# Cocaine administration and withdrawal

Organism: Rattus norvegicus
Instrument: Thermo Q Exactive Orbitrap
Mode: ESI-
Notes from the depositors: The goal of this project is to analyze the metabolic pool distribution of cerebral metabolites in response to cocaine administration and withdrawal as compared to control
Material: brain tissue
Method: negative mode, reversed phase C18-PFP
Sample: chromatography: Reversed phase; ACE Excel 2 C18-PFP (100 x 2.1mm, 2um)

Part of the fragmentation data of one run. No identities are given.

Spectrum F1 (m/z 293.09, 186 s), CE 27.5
249.06 : 9999
250.08 : 790

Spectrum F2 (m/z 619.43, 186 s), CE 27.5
211.03 : 1593
226.07 : 2673
357.22 : 1786
409.27 : 1333
448.34 : 1958
454.22 : 1864
505.28 : 2290
575.49 : 9999
576.45 : 2925
601.35 : 1474

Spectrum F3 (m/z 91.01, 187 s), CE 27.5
58.99 : 639
70.94 : 917
88.83 : 304
90.95 : 9999

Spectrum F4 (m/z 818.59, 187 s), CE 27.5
698.39 : 648
699.03 : 1169
707.62 : 9999
708.53 : 1182

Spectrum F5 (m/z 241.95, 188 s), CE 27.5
224.96 : 9999

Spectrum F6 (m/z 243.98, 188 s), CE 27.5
225.92 : 686
226.94 : 9999

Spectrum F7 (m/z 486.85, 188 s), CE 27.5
225.01 : 445
242.00 : 9999
243.01 : 705
244.05 : 6347

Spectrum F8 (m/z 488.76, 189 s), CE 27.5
226.94 : 494
241.97 : 4960
243.05 : 5097
243.97 : 9999
244.98 : 5039

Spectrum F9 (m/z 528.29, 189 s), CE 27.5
300.23 : 1180
334.12 : 2780
335.15 : 438
358.04 : 534
366.12 : 9999
367.14 : 1337
508.84 : 1117
510.04 : 678

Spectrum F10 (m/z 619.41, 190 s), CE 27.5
208.10 : 1858
211.12 : 1706
226.17 : 2365
365.34 : 548
375.10 : 1243
409.33 : 1435
504.22 : 546
575.42 : 9999
576.41 : 3437
601.27 : 622

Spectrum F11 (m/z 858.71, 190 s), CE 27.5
747.38 : 9672
748.06 : 9999

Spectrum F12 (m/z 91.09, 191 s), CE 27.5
58.92 : 672
71.02 : 682
88.98 : 501
90.96 : 9999

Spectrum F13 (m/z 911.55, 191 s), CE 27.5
610.37 : 5844
611.49 : 1542
863.53 : 1780
864.47 : 689
881.51 : 9999
882.49 : 4082
893.41 : 6420
894.53 : 2512

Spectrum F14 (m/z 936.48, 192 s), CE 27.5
633.44 : 521
696.41 : 1307
697.40 : 927
714.37 : 9999
715.39 : 3278
826.26 : 485
904.48 : 1861
905.47 : 500

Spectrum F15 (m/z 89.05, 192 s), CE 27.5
88.06 : 626
88.94 : 9999

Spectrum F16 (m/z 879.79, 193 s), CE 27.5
768.18 : 2086
771.93 : 9999
772.66 : 7616
797.50 : 3291
798.27 : 2658
861.29 : 2727
862.06 : 9232
862.85 : 2350
870.57 : 6777
871.51 : 1520

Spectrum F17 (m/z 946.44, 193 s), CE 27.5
482.31 : 2578
483.25 : 505
898.45 : 770
899.48 : 506
916.40 : 9999
917.51 : 4936
928.45 : 2849
929.43 : 1258

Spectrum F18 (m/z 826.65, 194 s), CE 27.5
693.09 : 444
715.39 : 9999
716.12 : 9106
807.61 : 778
808.46 : 1357
809.44 : 866

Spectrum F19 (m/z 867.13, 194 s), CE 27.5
496.49 : 901
780.92 : 1636
793.40 : 1905
794.04 : 3083
802.78 : 9999
803.63 : 1964
836.99 : 1040
845.10 : 3322
845.93 : 2359
858.14 : 1562

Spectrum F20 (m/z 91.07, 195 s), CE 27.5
58.94 : 764
71.02 : 837
88.86 : 356
90.89 : 9999

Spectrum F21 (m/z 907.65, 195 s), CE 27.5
539.22 : 6596
540.28 : 2381
619.30 : 2978
620.27 : 1499
637.19 : 7104
638.29 : 2148
797.14 : 3269
889.47 : 9999
890.56 : 3930
898.55 : 4028

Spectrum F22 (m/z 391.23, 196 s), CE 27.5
271.28 : 633
301.17 : 9999
331.15 : 2802
373.17 : 610

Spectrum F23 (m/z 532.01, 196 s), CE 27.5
465.08 : 451
523.03 : 9999
523.88 : 532

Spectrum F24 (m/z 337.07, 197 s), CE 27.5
293.20 : 9999

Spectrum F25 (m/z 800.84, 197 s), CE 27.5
690.10 : 9999

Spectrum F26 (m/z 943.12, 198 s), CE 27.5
539.24 : 9999
540.29 : 2517
619.31 : 2822
620.16 : 1390
637.21 : 7934
638.27 : 2824
829.40 : 3239
925.15 : 8236
926.20 : 4328
933.99 : 3471

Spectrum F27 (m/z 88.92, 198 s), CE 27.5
88.10 : 436
88.98 : 9999

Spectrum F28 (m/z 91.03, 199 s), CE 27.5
59.01 : 387
70.99 : 701
89.00 : 400
90.94 : 9999

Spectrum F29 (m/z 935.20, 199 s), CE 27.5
539.21 : 9999
540.32 : 2771
619.26 : 5937
637.19 : 9242
638.20 : 3181
802.53 : 2737
912.11 : 4751
917.15 : 6035
918.26 : 2339
925.93 : 2815

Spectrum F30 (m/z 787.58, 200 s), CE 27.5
700.02 : 401
737.30 : 506
743.05 : 5825
769.77 : 1916
775.56 : 9999
